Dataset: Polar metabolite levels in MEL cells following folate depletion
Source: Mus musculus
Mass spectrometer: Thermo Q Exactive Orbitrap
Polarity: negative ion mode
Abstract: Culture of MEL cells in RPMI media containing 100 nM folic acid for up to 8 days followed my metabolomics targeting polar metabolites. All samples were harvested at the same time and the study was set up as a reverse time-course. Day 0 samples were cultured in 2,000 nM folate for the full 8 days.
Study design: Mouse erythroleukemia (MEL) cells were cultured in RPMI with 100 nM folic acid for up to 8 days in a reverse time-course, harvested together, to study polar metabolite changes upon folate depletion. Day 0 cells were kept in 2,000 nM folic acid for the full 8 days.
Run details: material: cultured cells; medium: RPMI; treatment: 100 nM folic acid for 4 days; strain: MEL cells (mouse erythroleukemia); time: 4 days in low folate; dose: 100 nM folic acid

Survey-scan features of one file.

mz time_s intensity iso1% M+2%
373.040 574 1.5e7 - -
127.004 574 5.4e6 - -
131.035 574 1.6e6 - -
157.015 574 1.3e6 - -
375.004 574 1.2e6 - -
91.746 574 9.6e5 - -
175.018 577 4.2e7 - -
174.949 577 1.1e7 - -
113.025 577 5.2e6 - -
351.076 577 1.7e6 - -
175.032 579 2.9e7 - -
175.038 579 9.0e6 - -
85.030 579 1.5e6 - -
175.088 581 8.4e6 - -
482.110 581 8.1e6 19 -
309.081 581 3.8e6 - -
613.164 581 3.0e6 - -
504.092 581 2.2e6 7 -
350.050 581 8.0e5 - -
306.077 584 2.1e8 10 4
175.100 584 6.6e6 - -
152.535 586 1.1e7 11 -
128.036 586 8.3e6 - -
390.082 586 4.2e6 - -
105.020 586 1.0e6 - -
534.124 588 9.8e6 20 -
665.178 588 2.6e6 - -
176.105 588 7.0e5 - -
96.970 590 8.7e6 - -
104.036 590 6.8e6 - -
214.049 590 6.5e6 - -
358.092 590 3.5e6 11 -
74.025 590 2.2e6 - -
89.025 590 1.6e6 - -
489.144 590 1.2e6 - -
78.959 590 8.6e5 - -
146.046 593 6.0e8 6 1
128.036 593 3.8e7 6 -
244.060 593 1.3e7 6 -
329.113 593 1.2e7 7 -
182.059 593 6.8e6 - -
94.981 593 6.5e6 - -
505.145 593 3.3e6 20 2
344.061 593 2.5e6 17 -
147.043 593 2.5e6 - -
168.043 593 1.1e6 - -
201.022 593 1.1e6 - -
322.079 593 9.3e5 - -
71.014 593 8.8e5 - -
476.167 593 8.5e5 - -
717.194 593 7.0e5 - -
315.070 593 6.7e5 - -
102.056 595 1.6e7 6 -
146.040 595 3.4e6 - -
315.082 595 2.8e6 - -
152.060 595 2.1e6 - -
146.039 595 1.7e6 - -
146.093 595 1.4e6 - -
175.101 595 1.3e6 - -
146.104 595 1.2e6 - -
122.986 595 8.3e5 - -
174.041 595 6.7e5 - -
152.012 595 6.1e5 - -
168.028 597 2.6e6 - -
146.000 597 8.8e5 - -
99.009 597 7.6e5 - -
278.089 599 2.2e6 12 -
255.234 599 6.1e5 - -
267.073 602 1.3e6 - -
278.999 602 9.9e5 - -
175.089 602 7.6e5 - -
132.031 604 5.2e7 4 1
375.039 604 3.4e6 14 -
137.041 604 2.3e6 - -
154.013 604 1.1e6 - -
308.063 604 8.3e5 - -
330.045 604 7.8e5 - -
229.012 606 1.4e6 - -
88.041 606 7.8e5 - -
426.024 608 6.8e6 12 5
393.049 608 1.3e6 - -
89.025 608 1.3e6 - -
117.020 608 9.5e5 - -
337.057 611 1.2e7 8 2
513.089 611 8.8e5 21 7
346.057 611 7.5e5 15 -
94.981 613 7.2e6 - -
100.986 613 9.2e5 - -
313.045 615 2.0e6 8 -
606.076 618 2.2e7 19 5
302.534 618 6.7e6 19 -
135.030 618 3.4e6 - -
294.050 618 7.6e5 - -
94.981 620 7.7e6 - -
117.020 620 5.6e6 5 -
345.024 620 4.0e6 11 3
613.144 620 1.6e6 24 6
628.061 620 6.3e5 16 -
168.991 622 3.7e6 3 -
96.970 622 3.3e6 - -
361.019 622 1.6e6 8 -
99.009 622 8.7e5 - -
258.039 624 4.3e6 7 2
367.053 629 1.8e7 14 3
385.064 629 4.0e6 - -
209.031 629 3.7e6 7 2
148.034 631 7.5e5 - -
347.041 634 2.0e6 12 -
85.030 634 5.8e5 - -
191.020 636 2.5e7 7 1
147.030 636 1.4e7 - -
145.015 636 6.1e6 5 1
101.025 636 2.4e6 5 -
87.009 636 2.2e6 4 -
111.009 636 1.7e6 - -
89.025 636 1.2e6 - -
130.023 636 5.7e5 - -
383.048 641 1.6e6 15 -
229.012 641 1.5e6 5 -
100.986 641 1.0e6 - -
401.059 641 1.0e6 15 -
409.044 643 1.6e6 12 4
391.034 643 1.5e6 13 3
128.036 643 1.3e6 - -
288.997 645 1.0e6 - -
407.029 645 7.6e5 13 -
425.039 645 5.7e5 16 -
259.023 647 5.6e6 7 -
135.030 647 4.1e6 - -
194.947 647 3.1e6 - -
78.959 647 1.5e6 - -
357.001 647 8.4e5 8 -
333.060 650 6.3e6 9 2
176.936 650 1.5e6 - -
221.061 650 7.7e5 - -
168.991 650 6.6e5 - -
333.028 652 1.2e6 16 -
133.015 654 1.3e8 4 1
115.004 654 1.0e7 4 1
275.022 654 6.2e6 11 -
274.026 654 1.5e6 - -
349.023 654 1.4e6 10 -
351.039 654 1.1e6 12 -
317.033 657 2.5e6 12 -
309.047 657 1.2e6 - -
89.025 657 1.1e6 - -
133.009 657 9.2e5 - -
133.019 657 8.1e5 - -
316.037 657 6.4e5 - -
179.057 659 1.1e7 7 1
289.034 659 2.8e6 7 3
236.989 659 9.5e5 - -
84.009 659 8.4e5 - -
321.065 659 7.2e5 - -
78.959 664 1.8e6 - -
625.938 664 1.3e6 29 18
90.972 664 1.2e6 - -
505.990 666 6.0e7 11 3
527.959 666 2.8e7 25 14
263.476 666 2.5e7 22 -
426.024 666 9.7e6 11 2
285.050 666 7.4e6 8 2
516.974 666 7.3e6 37 -
264.474 666 3.4e6 4 -
528.460 666 1.6e6 31 -
543.936 666 1.3e6 11 -
134.048 666 9.5e5 5 -
545.969 666 9.1e5 23 13
271.465 666 8.9e5 18 -
252.491 666 7.5e5 - -
346.057 666 6.2e5 10 -
549.940 666 5.8e5 26 16
524.963 666 5.8e5 - -
535.948 666 5.8e5 38 -
565.050 670 1.4e7 16 5
282.021 670 2.2e6 - -
402.996 670 1.8e6 13 4
546.504 670 9.2e5 49 -
135.030 673 3.5e7 5 1
308.979 673 1.9e6 5 -
207.015 675 1.2e7 7 2
423.024 677 3.6e6 15 -
189.052 677 1.1e6 - -
422.028 677 8.4e5 - -
742.073 677 8.1e5 32 -
391.034 680 1.0e6 14 -
111.009 680 8.0e5 - -
129.020 682 1.9e6 - -
173.010 682 1.3e6 7 -
393.009 682 7.4e5 10 -
175.036 684 6.1e5 - -
259.023 687 1.1e7 7 2
154.976 687 1.5e6 - -
425.082 687 1.4e6 16 9
128.036 687 1.1e6 - -
429.089 687 6.0e5 10 8
362.998 687 5.7e5 10 -
184.986 689 4.4e6 3 1
373.102 689 1.6e6 14 2
84.009 689 7.5e5 - -
205.036 691 8.9e5 8 -
100.986 694 9.6e5 - -
289.069 696 5.8e5 9 -
94.981 701 5.7e6 - -
84.009 701 6.9e5 - -
313.005 705 1.3e6 6 4
243.473 708 2.9e6 20 -
465.984 708 2.8e6 10 3
487.953 708 1.2e6 24 13
252.478 708 7.2e5 24 -
166.976 712 2.9e6 3 16
343.009 712 6.1e5 12 -
611.149 715 1.0e7 25 9
305.070 715 5.0e6 26 -
614.152 715 1.1e6 21 10
128.036 715 9.8e5 - -
633.132 715 6.0e5 26 10
209.031 717 1.3e6 - -
88.988 719 2.1e6 - -
165.041 719 1.0e6 5 -
588.078 719 8.9e5 21 5
84.009 719 7.5e5 - -
210.973 722 1.0e6 - -
288.950 722 8.9e5 - -
100.986 722 8.7e5 - -
265.021 722 7.1e5 11 -
204.999 722 5.9e5 7 -
88.988 724 3.6e6 2 -
89.025 724 7.4e5 - -
247.058 724 6.7e5 9 -
96.970 726 1.6e6 - -
496.989 726 7.9e5 10 -
482.962 729 2.8e7 11 4
504.932 729 1.1e7 24 14
251.962 729 1.1e7 21 -
402.996 729 3.0e6 10 2
493.947 729 1.6e6 45 -
252.960 729 1.4e6 7 -
442.019 729 1.0e6 10 -
90.972 729 9.9e5 - -
78.959 729 8.4e5 - -
520.909 729 6.6e5 - -
272.993 729 6.5e5 - -
129.020 731 3.7e6 - -
168.991 731 1.7e6 - -
323.030 731 6.1e5 11 -
338.990 733 1.6e7 6 2
194.928 733 3.8e6 - -
89.025 733 7.8e5 - -
191.029 733 6.5e5 - -
415.957 733 6.2e5 - -
191.020 736 1.0e8 7 1
173.010 736 8.9e6 7 1
96.960 736 5.5e6 - -
111.009 736 4.5e6 6 -
294.994 736 4.2e6 5 4
290.968 736 1.5e6 6 -
288.988 736 1.4e6 7 -
293.998 736 9.5e5 - -
87.009 736 5.8e5 - -
212.990 738 2.1e6 11 16
231.000 738 6.8e5 14 13
372.972 745 1.3e6 15 -
369.001 745 1.2e6 8 3
100.986 745 8.4e5 - -
481.979 747 6.8e6 10 3
251.470 747 4.7e6 21 -
503.947 747 2.0e6 23 12
402.012 747 8.7e5 10 -
604.072 747 6.8e5 16 -
252.469 749 6.1e5 - -
94.981 759 5.1e6 - -
100.986 759 8.4e5 - -
128.036 761 8.3e5 - -
89.025 761 7.1e5 - -
388.946 764 1.5e6 - -
94.981 771 4.9e6 - -
173.010 771 4.5e6 7 1
129.020 771 3.2e6 - -
100.986 771 8.8e5 - -
304.062 778 8.6e5 12 4
84.009 785 7.2e5 4 -
579.030 787 8.0e5 21 6
521.985 788 5.1e6 11 3
543.953 788 3.6e6 25 15
271.473 788 2.2e6 21 -
442.019 788 6.3e5 12 3
89.025 793 6.4e5 - -
453.068 794 1.5e6 16 3
226.030 794 1.0e6 16 -
129.020 803 8.9e5 - -
189.005 806 1.7e6 7 -
94.981 814 4.2e6 - -
129.020 817 9.1e5 - -
128.036 817 7.8e5 - -
89.025 823 5.9e5 - -
129.020 830 8.7e5 - -
89.025 836 6.3e5 - -
94.981 844 4.0e6 - -
89.025 850 6.2e5 - -
128.036 854 7.4e5 - -
89.025 857 6.7e5 - -
173.105 860 1.5e7 7 -
94.981 860 4.5e6 - -
131.083 860 1.4e6 6 2
129.020 860 1.0e6 - -
195.087 860 7.7e5 8 -
175.025 861 7.3e6 - -
183.113 861 1.3e6 - -
84.009 863 6.7e5 - -
94.981 867 4.2e6 - -
128.036 869 7.5e5 - -
129.020 889 7.1e5 - -
129.020 918 6.2e5 - -
84.009 929 6.7e5 - -
89.025 938 5.6e5 - -
94.981 939 3.4e6 - -
129.020 939 6.2e5 - -
89.025 947 5.6e5 - -
129.020 963 6.4e5 - -
94.981 966 3.3e6 - -
89.025 966 5.7e5 - -
84.009 969 6.4e5 - -
129.020 977 5.9e5 - -
94.981 978 3.3e6 - -
94.981 998 3.2e6 - -
94.981 1009 3.2e6 - -
94.993 1009 5.6e5 - -
194.906 1028 7.9e5 - -
94.993 1036 6.1e5 - -
94.981 1048 3.2e6 - -
94.981 1061 2.8e6 - -
94.993 1068 6.7e5 - -
94.993 1083 7.1e5 - -
175.025 1087 1.2e6 - -
89.025 1090 6.0e5 - -
94.981 1101 2.8e6 - -
84.009 1105 6.3e5 - -
89.025 1108 5.6e5 - -
94.993 1111 7.7e5 - -
100.986 1122 6.8e6 - -
140.979 1122 1.4e6 - -
89.025 1126 6.4e5 - -
128.036 1126 6.4e5 - -
100.986 1129 2.9e7 - -
94.981 1133 3.6e6 - -
188.948 1138 5.6e5 - -
140.979 1142 1.1e7 - -
230.936 1142 1.4e6 - -
96.988 1142 1.2e6 - -
580.315 1142 1.0e6 73 -
80.012 1142 9.3e5 - -
101.989 1142 6.8e5 - -
633.799 1142 6.1e5 - -
335.399 1142 5.8e5 - -
102.990 1142 5.6e5 - -
314.901 1143 3.1e6 7 -
825.734 1143 1.2e6 - -
864.725 1143 7.1e5 - -
184.968 1145 7.7e6 3 -
94.981 1145 3.1e6 - -
802.742 1145 1.5e6 - -
683.445 1145 1.4e6 - -
754.089 1145 1.4e6 - -
719.267 1145 1.1e6 - -
416.901 1145 1.1e6 - -
895.374 1145 8.8e5 - -
772.251 1145 8.8e5 - -
686.783 1145 8.0e5 - -
661.452 1145 6.4e5 - -
860.388 1145 6.2e5 - -
979.349 1145 6.0e5 - -
100.986 1146 4.9e7 - -
367.883 1146 3.0e7 6 -
144.976 1146 9.7e6 2 -
579.813 1146 6.4e6 12 -
897.710 1146 2.1e6 - -
310.936 1146 1.3e6 - -
860.054 1146 1.1e6 - -
166.958 1148 1.9e7 3 -
312.915 1148 5.4e6 4 3
453.851 1148 2.2e6 11 -
484.852 1148 2.0e6 10 -
526.829 1148 1.9e6 - -
272.922 1148 1.8e6 - -
145.984 1148 1.7e6 - -
789.410 1148 1.6e6 - -
908.711 1148 1.4e6 - -
666.284 1148 1.1e6 62 -
792.247 1148 6.4e5 72 -
100.002 1148 5.6e5 - -
408.885 1148 5.6e5 - -
188.940 1149 1.0e8 2 1
228.932 1149 9.2e7 2 -
122.968 1149 8.1e7 1 1
400.869 1149 7.3e7 5 2
334.897 1149 6.0e7 3 2
294.904 1149 5.8e7 3 1
347.887 1149 3.2e7 5 -
162.961 1149 2.8e7 1 1
